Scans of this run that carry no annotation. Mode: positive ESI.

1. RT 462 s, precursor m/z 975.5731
83.090/39,103.073/31,121.070/37,123.090/34,130.058/31,133.085/46,147.081/31,173.074/45,
175.094/36,177.118/32,191.075/30,193.096/45,194.105/30,209.123/60,212.107/35,248.209/35,
291.232/47,320.173/48,345.200/31,588.149/31,601.327/32,671.364/33,810.530/30,813.524/33,
870.882/31,876.499/53,972.458/31,975.576/1000

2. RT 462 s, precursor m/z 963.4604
100.076/51,103.076/59,147.052/61,147.103/51,147.153/58,164.931/45,187.108/47,216.926/45,
268.111/74,273.112/48,274.912/45,284.038/65,297.043/125,299.041/94,300.042/71,302.130/48,
343.068/59,361.131/46,475.270/62,639.363/45,748.350/53,870.914/81,903.501/45,934.966/64,
959.513/80,960.500/122,961.522/58,963.463/1000

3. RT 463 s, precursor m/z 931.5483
89.058/23,90.065/29,103.076/67,123.088/31,133.068/24,133.088/36,147.049/39,163.082/30,
191.070/24,232.951/26,237.088/40,247.212/30,273.227/26,281.246/45,291.231/35,563.256/27,
566.741/25,601.463/28,727.353/23,765.484/30,766.487/56,831.457/65,872.385/26,892.574/24,
927.476/24,929.272/23,929.555/40,931.547/1000

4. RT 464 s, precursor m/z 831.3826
103.025/67,104.078/67,123.093/105,147.104/98,172.099/60,179.017/48,210.139/55,238.092/52,
242.895/67,263.112/52,271.157/57,297.045/98,298.138/59,409.298/52,563.263/48,567.294/64,
577.269/56,587.320/58,592.293/53,687.455/51,691.250/56,728.335/53,729.405/71,748.230/54,
800.916/49,829.446/70,829.473/120,831.383/1000

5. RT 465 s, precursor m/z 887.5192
55.021/29,89.062/23,103.074/38,133.087/52,134.093/26,177.004/33,235.111/22,237.085/43,
251.119/22,271.161/22,281.244/37,291.235/26,321.171/30,329.243/25,345.160/26,463.224/22,
587.330/28,598.289/30,655.872/23,661.347/22,723.467/31,744.461/25,779.384/22,787.435/38,
788.429/24,883.580/32,885.938/22,887.523/1000

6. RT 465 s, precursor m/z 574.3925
87.069/247,89.057/253,121.064/347,123.084/263,133.086/876,147.083/530,149.067/280,163.080/217,
165.091/586,167.116/420,177.073/243,178.125/217,187.085/217,191.144/210,200.153/223,219.079/397,
237.089/267,247.208/923,248.212/604,268.984/310,288.138/320,291.231/1000,292.240/423,308.914/213,
403.232/447,406.224/260,523.272/320,574.392/350

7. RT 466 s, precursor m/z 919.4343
103.076/38,104.079/36,115.962/49,147.048/38,147.103/94,148.054/36,178.053/46,189.014/36,
217.105/58,235.095/41,263.105/46,269.007/41,272.085/45,285.006/42,287.005/48,298.044/115,
298.125/37,299.044/66,341.939/42,379.219/36,399.221/57,445.292/41,459.239/43,559.725/41,
587.166/38,687.325/38,835.377/38,919.433/1000

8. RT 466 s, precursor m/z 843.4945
103.076/21,117.099/29,133.086/24,147.098/24,149.077/23,155.077/26,164.931/34,194.102/32,
219.069/24,223.024/23,281.247/21,319.164/29,323.107/24,329.146/21,360.032/23,417.147/21,
461.215/25,495.259/26,495.811/24,507.352/21,510.878/22,519.234/61,565.342/21,700.417/27,
743.413/65,744.412/36,840.431/25,843.497/1000

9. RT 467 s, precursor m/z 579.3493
89.064/57,113.057/48,123.093/80,129.078/55,133.095/46,155.108/47,161.095/52,193.098/91,
207.116/52,214.080/49,217.096/52,237.085/69,238.098/52,268.108/51,291.236/100,298.132/50,
301.140/63,307.093/46,307.260/47,348.162/49,367.135/48,439.171/51,501.779/50,515.341/49,
519.229/140,520.236/58,576.433/58,579.348/1000

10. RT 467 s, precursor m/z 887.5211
103.076/117,120.993/85,133.087/146,145.038/64,155.071/160,193.096/83,239.096/76,240.101/73,
250.100/75,288.061/78,294.016/68,297.123/118,359.029/61,388.286/63,431.183/65,464.256/62,
477.214/63,519.234/133,665.649/75,692.275/65,769.412/74,788.436/81,817.908/64,831.392/87,
875.986/61,885.514/95,885.571/71,887.522/1000

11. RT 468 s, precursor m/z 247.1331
93.069/60,100.939/48,101.061/49,107.062/245,111.092/79,113.058/91,114.064/50,121.065/63,
123.097/77,124.023/72,124.087/1000,125.088/102,143.977/49,147.940/58,148.087/333,149.087/103,
165.115/161,166.094/47,166.117/45,170.059/47,171.053/49,172.095/121,183.102/47,188.114/62,
189.112/84,204.126/63,219.116/52,243.109/49

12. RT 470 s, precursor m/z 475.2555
193.058/34,194.063/39,281.050/37,349.188/491,350.191/89,367.196/61,393.178/1000,394.181/229,
394.327/31,395.189/52,475.256/662

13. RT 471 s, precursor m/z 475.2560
123.090/51,149.072/43,237.079/32,271.153/31,299.064/53,349.189/377,350.191/95,351.190/31,
367.193/60,393.177/1000,394.182/264,395.180/62,451.224/31,475.255/581

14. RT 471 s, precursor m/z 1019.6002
90.069/20,121.067/17,133.086/57,149.081/17,165.094/16,177.112/39,179.121/16,193.099/27,
219.072/18,239.148/20,247.205/17,291.232/26,476.200/22,705.478/18,706.467/21,814.676/17,
853.557/30,854.541/83,855.543/56,856.545/20,919.516/26,920.517/36,941.927/20,980.597/16,
981.606/34,1015.582/18,1017.535/25,1019.599/1000

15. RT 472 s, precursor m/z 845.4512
103.075/40,117.086/14,133.083/13,147.102/24,148.105/15,151.101/13,179.133/12,191.076/22,
203.104/14,221.089/15,222.086/12,223.085/27,239.095/17,240.091/15,241.095/17,242.091/13,
297.134/17,360.025/11,395.152/12,445.250/11,475.201/13,476.208/12,724.428/11,732.822/15,
841.499/18,842.496/26,843.498/99,845.451/1000

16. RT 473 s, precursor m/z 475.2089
78.097/33,103.074/45,107.969/31,113.059/46,123.083/35,124.091/33,149.073/101,151.087/37,
193.058/33,193.098/45,237.093/81,247.203/31,281.048/44,282.058/31,291.239/31,299.067/38,
300.223/29,319.173/30,349.186/141,359.272/154,360.276/40,377.279/101,378.274/33,393.179/337,
394.182/69,395.281/29,434.273/37,475.208/1000

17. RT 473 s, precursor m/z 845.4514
103.074/27,133.085/27,142.946/21,146.036/18,147.050/27,147.101/27,149.073/26,151.086/23,
167.116/19,172.102/19,223.080/27,240.090/21,241.094/18,265.097/20,271.169/19,363.206/23,
433.216/20,463.237/19,475.207/19,477.212/26,508.396/21,699.414/19,743.414/20,792.275/28,
841.499/42,842.500/22,843.500/198,845.453/1000

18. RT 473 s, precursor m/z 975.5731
120.061/14,123.091/14,133.087/39,134.095/19,147.102/13,175.102/15,177.110/17,193.097/28,
194.101/31,209.119/12,247.208/20,319.168/21,475.204/22,662.463/20,663.456/12,732.317/13,
809.514/19,810.512/39,811.525/54,812.532/19,831.491/12,875.486/26,876.489/15,877.477/12,
936.593/15,971.649/16,972.617/19,975.574/1000

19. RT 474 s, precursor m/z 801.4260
85.107/10,90.065/9,103.075/22,104.079/8,123.092/15,133.085/11,147.103/32,149.072/12,
191.069/8,221.084/13,223.085/11,225.044/15,239.095/13,240.101/20,241.096/10,251.109/9,
253.116/9,271.157/16,281.111/9,359.304/9,419.217/14,475.213/9,480.289/8,583.343/8,
699.379/10,798.475/14,799.468/68,801.426/1000

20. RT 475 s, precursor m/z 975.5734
94.077/19,103.076/54,193.097/31,194.106/20,209.125/21,237.081/18,248.207/20,291.227/24,
292.230/43,302.999/23,445.204/31,489.258/18,499.349/36,531.772/22,711.060/20,809.525/19,
810.522/32,811.524/31,812.537/25,831.493/33,858.492/18,875.487/44,876.488/20,936.573/23,
971.510/23,972.627/21,973.508/25,975.576/1000

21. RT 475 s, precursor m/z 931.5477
85.101/11,90.063/20,103.075/17,133.085/16,147.102/18,165.089/11,177.114/16,193.096/16,
217.106/11,237.085/12,238.092/12,248.213/16,291.230/17,319.163/15,320.170/12,618.446/14,
765.486/15,766.489/54,767.493/25,787.462/19,831.461/31,832.465/19,849.584/11,892.554/16,
894.555/15,928.595/13,929.432/12,931.548/1000

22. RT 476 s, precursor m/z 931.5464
103.074/9,133.087/31,149.096/10,165.095/14,177.112/9,193.097/26,194.098/12,219.078/9,
237.121/12,248.212/13,291.232/12,292.236/16,320.170/14,419.215/10,618.424/13,619.437/16,
765.485/16,766.489/39,767.494/24,789.473/13,806.338/9,831.462/41,832.462/18,893.562/12,
915.525/9,927.948/11,929.468/14,931.549/1000

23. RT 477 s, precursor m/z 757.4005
103.076/22,104.076/9,115.075/6,147.047/9,147.101/22,148.105/8,159.102/9,222.087/7,
223.080/8,239.093/7,240.096/16,241.093/10,242.099/5,252.113/5,262.148/5,265.115/8,
341.123/5,611.357/5,656.353/9,753.450/6,754.448/16,754.945/5,755.265/5,755.447/37,
755.599/5,755.687/5,757.400/1000

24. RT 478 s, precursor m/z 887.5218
103.077/30,133.085/18,147.103/13,177.111/24,193.098/24,194.100/16,237.093/12,247.210/12,
291.229/18,319.163/11,507.338/10,574.399/16,721.430/10,722.468/37,723.470/21,725.473/10,
743.442/23,744.459/13,769.426/17,787.428/33,788.440/21,848.528/11,849.531/10,883.576/13,
884.449/12,884.577/11,885.458/14,887.523/1000

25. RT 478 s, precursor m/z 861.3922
103.076/95,131.068/34,133.083/29,147.047/38,147.101/90,159.104/30,165.090/45,172.095/31,
189.097/55,193.095/30,207.030/28,247.205/49,273.224/42,281.050/66,282.050/61,283.047/62,
291.228/47,299.062/63,300.063/137,301.059/56,380.253/34,535.400/31,583.341/29,721.470/32,
819.296/30,858.548/28,859.469/283,861.391/1000

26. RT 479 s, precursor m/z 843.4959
103.074/18,133.086/12,147.098/12,155.070/13,177.115/12,193.097/28,217.106/11,255.146/12,
275.138/11,282.056/11,283.046/13,301.062/12,302.063/12,319.175/16,403.230/12,404.240/12,
530.372/15,699.415/51,700.413/21,701.412/15,725.400/14,743.406/95,744.408/40,745.411/15,
840.367/27,840.872/40,841.367/18,843.497/1000

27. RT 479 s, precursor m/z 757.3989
103.077/58,112.064/32,117.091/27,147.100/49,151.083/29,155.083/32,172.101/44,216.104/30,
223.081/31,225.044/30,240.093/31,248.204/28,275.182/32,345.193/27,432.051/28,447.211/34,
451.247/27,611.370/60,613.378/35,637.346/29,640.338/28,644.016/31,655.351/104,715.887/27,
727.874/33,754.424/30,755.442/604,757.400/1000

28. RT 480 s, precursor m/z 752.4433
103.075/914,104.080/249,117.090/322,134.087/301,147.046/789,147.103/398,149.068/391,163.064/294,
173.082/284,193.095/543,221.085/1000,237.084/253,239.096/917,263.113/491,291.232/381,315.180/550,
316.181/301,373.238/322,419.222/353,441.321/377,589.387/318,611.360/540,612.383/374,655.355/602,
749.484/384,750.361/602,750.867/450,752.450/460

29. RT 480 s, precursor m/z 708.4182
89.062/71,103.076/802,133.083/127,147.048/214,147.102/379,148.105/72,159.103/106,175.063/92,
177.112/61,191.075/159,207.086/293,208.084/68,219.086/186,221.086/739,222.086/173,223.082/80,
235.099/142,239.095/1000,240.098/178,241.092/100,251.114/188,252.116/75,263.116/124,265.108/115,
295.136/121,307.142/74,705.445/114,708.417/790

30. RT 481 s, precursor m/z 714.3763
103.075/17,123.092/19,147.103/11,241.089/12,271.160/11,368.355/12,567.341/15,711.420/53,
712.420/44,714.377/1000

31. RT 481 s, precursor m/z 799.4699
89.063/10,103.075/21,133.087/15,147.048/9,158.817/10,192.076/9,193.096/16,237.088/13,
281.049/17,282.053/10,291.233/9,299.062/21,300.065/26,301.055/12,363.201/10,634.410/10,
635.415/16,655.392/75,656.390/22,657.378/9,657.416/17,681.367/16,682.378/12,699.380/82,
700.383/28,701.387/14,797.406/14,799.470/1000

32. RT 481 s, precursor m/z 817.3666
102.059/18,103.076/40,104.082/18,117.090/23,133.085/30,149.071/17,177.110/16,191.077/21,
219.073/35,221.136/21,225.044/20,235.138/19,281.052/63,282.053/20,283.050/50,284.045/17,
299.062/67,300.065/57,301.060/117,302.062/27,303.057/23,415.038/16,451.249/18,557.803/20,
814.414/33,814.496/19,815.439/92,817.368/1000

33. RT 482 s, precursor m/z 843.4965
85.101/28,103.076/79,123.088/32,147.103/56,159.103/27,177.118/33,193.099/37,233.142/32,
254.109/33,281.044/32,327.213/30,336.257/36,407.227/32,445.187/39,475.269/44,501.251/43,
530.378/24,531.414/38,551.945/27,603.328/34,679.441/35,699.414/45,743.411/66,744.417/36,
745.403/32,839.499/24,840.882/37,843.497/1000

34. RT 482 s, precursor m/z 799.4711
103.076/15,133.085/13,147.046/20,147.101/13,165.086/22,193.096/10,217.105/12,219.122/11,
221.083/10,237.089/12,239.094/20,271.157/18,301.053/11,359.025/13,359.216/10,415.034/16,
635.404/15,655.390/61,656.390/27,657.397/10,681.373/16,699.378/101,700.383/44,701.389/13,
714.367/14,725.396/15,797.470/12,799.470/1000

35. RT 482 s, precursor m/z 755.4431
85.101/12,100.073/11,103.076/30,104.077/10,167.082/12,281.049/29,282.053/26,283.054/26,
299.062/50,300.062/39,301.062/22,341.021/11,401.183/11,415.184/10,441.320/13,464.302/10,
530.741/10,611.366/117,612.368/45,613.373/15,637.344/16,655.358/133,656.357/51,657.364/26,
693.332/14,751.849/13,752.718/11,755.445/1000

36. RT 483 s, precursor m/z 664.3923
103.076/905,104.079/139,115.076/174,133.088/119,147.046/371,147.101/351,148.103/90,159.101/133,
163.060/110,191.076/160,191.130/84,207.088/398,208.088/153,219.088/193,221.084/1000,222.085/159,
235.100/88,239.095/871,240.096/214,251.111/317,263.112/179,265.108/102,279.122/116,307.139/139,
557.314/104,662.316/418,662.814/235,664.391/630

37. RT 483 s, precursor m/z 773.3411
103.075/45,129.060/7,133.087/19,147.098/12,177.114/9,189.095/9,191.074/11,193.100/12,
281.050/29,282.052/27,283.049/51,284.050/20,299.062/59,300.062/77,301.059/110,302.059/40,
303.060/14,324.089/9,325.099/8,361.030/8,363.208/7,415.044/9,446.199/11,641.768/8,
770.387/30,770.459/16,771.406/32,773.342/1000

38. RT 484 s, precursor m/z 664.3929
103.076/715,115.076/87,133.086/63,147.048/229,147.102/475,149.046/55,159.102/92,163.061/83,
175.060/92,177.039/52,181.070/98,191.075/131,207.087/191,219.086/69,221.085/557,222.086/120,
223.082/84,235.098/88,239.095/1000,240.097/222,241.093/89,251.113/183,263.115/112,323.153/61,
351.166/56,662.311/116,662.813/63,664.393/417

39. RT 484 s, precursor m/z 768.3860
103.075/91,133.087/60,147.102/80,281.051/411,282.052/112,283.047/63,299.062/1000,300.062/245,
301.059/151,302.061/37,325.080/59,768.387/154

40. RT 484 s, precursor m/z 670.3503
123.092/17,147.104/11,149.071/13,241.090/18,319.175/14,359.305/17,523.325/12,567.298/16,
574.353/13,667.281/11,667.386/54,668.393/33,670.351/1000

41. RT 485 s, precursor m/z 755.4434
89.064/26,103.078/43,121.065/35,123.095/38,147.103/36,164.924/25,221.084/49,231.125/28,
239.098/33,241.100/24,281.057/25,282.045/36,299.064/47,300.061/65,301.060/91,385.316/24,
525.362/37,591.384/24,611.366/120,612.369/61,655.354/122,656.363/50,681.365/25,751.835/27,
752.364/24,753.383/29,753.470/25,755.444/1000

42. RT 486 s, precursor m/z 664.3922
91.064/178,103.075/1000,118.063/168,123.092/332,132.998/166,147.047/506,147.102/178,163.061/496,
165.088/237,191.075/577,193.096/189,195.049/222,221.086/510,227.128/226,235.098/222,239.096/691,
240.097/297,263.113/234,267.005/266,275.148/257,359.032/187,433.324/176,523.317/438,622.018/176,
662.312/268,662.448/172,662.812/181,664.394/444

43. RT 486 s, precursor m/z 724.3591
103.076/57,133.086/33,147.104/59,281.052/448,282.052/151,283.048/71,299.062/1000,300.063/314,
301.060/171,724.358/108

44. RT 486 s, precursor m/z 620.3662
103.075/438,147.048/119,147.103/137,149.045/69,163.062/82,168.002/75,191.074/83,207.087/151,
221.086/385,222.085/118,239.095/427,240.097/82,251.112/152,331.954/157,351.963/85,393.970/254,
413.977/177,415.972/134,455.988/171,457.985/76,475.992/177,477.988/401,540.006/1000,541.007/145,
558.017/312,618.287/285,618.788/213,620.365/161

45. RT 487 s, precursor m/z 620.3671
103.075/871,147.048/255,147.102/288,163.061/128,191.074/163,207.088/286,208.089/96,219.087/104,
221.085/627,222.085/124,239.095/761,240.096/147,251.112/215,263.113/90,331.954/159,351.962/105,
393.972/282,413.977/192,415.972/165,455.985/205,475.994/251,477.989/484,540.006/1000,541.007/134,
558.017/320,618.285/374,618.788/352,620.366/291

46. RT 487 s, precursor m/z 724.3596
103.075/100,133.085/32,147.101/76,167.117/37,281.051/452,282.052/127,283.048/61,299.062/1000,
300.062/306,301.061/171,302.060/48,323.098/34,724.357/114

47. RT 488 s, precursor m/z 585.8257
103.076/1000,147.103/377,148.106/213,151.085/406,153.082/211,156.176/584,175.062/257,181.069/195,
193.100/335,207.034/313,221.142/179,225.042/596,251.060/185,251.110/237,299.061/277,311.098/289,
342.160/197,346.187/249,355.125/179,407.224/219,433.235/185,521.294/231,539.290/251,558.008/201,
583.310/273,583.345/472

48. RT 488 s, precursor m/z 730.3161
103.075/58,121.063/53,123.090/78,149.073/134,167.117/68,175.062/43,177.109/49,217.104/73,
237.093/49,248.145/53,259.112/45,267.006/46,271.154/53,283.046/78,284.053/50,301.062/71,
302.057/90,315.186/85,341.157/52,364.406/41,365.183/55,387.332/57,388.346/51,407.220/63,
536.402/41,540.316/42,727.369/52,730.315/1000

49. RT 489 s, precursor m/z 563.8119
103.075/1000,123.088/115,147.103/188,149.046/115,149.073/173,149.103/114,163.062/104,189.095/139,
207.031/304,207.088/227,225.042/275,226.043/121,227.038/118,281.050/124,299.065/127,300.064/149,
301.168/202,311.092/181,312.097/250,320.152/101,389.216/101,451.245/170,481.164/128,495.282/101,
509.260/109,525.200/170,553.279/112,554.284/112

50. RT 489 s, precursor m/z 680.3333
103.076/90,123.092/101,147.102/43,149.070/30,271.155/42,281.051/489,282.051/151,283.048/68,
299.062/1000,300.061/261,301.059/186,452.323/30,535.396/40,680.332/89

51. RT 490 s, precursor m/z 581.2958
103.076/14,122.083/7,123.092/14,147.047/6,147.100/6,149.108/6,167.118/29,172.101/5,
223.079/6,285.006/11,341.019/5,359.031/7,371.064/5,387.334/11,579.422/9,581.296/1000

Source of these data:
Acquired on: maXis
Method: C18 reversed phase, positive mode, LC-MS/MS, maXis Impact
Run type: blank
Dataset: Swab background analysis of catchall buccal swabs
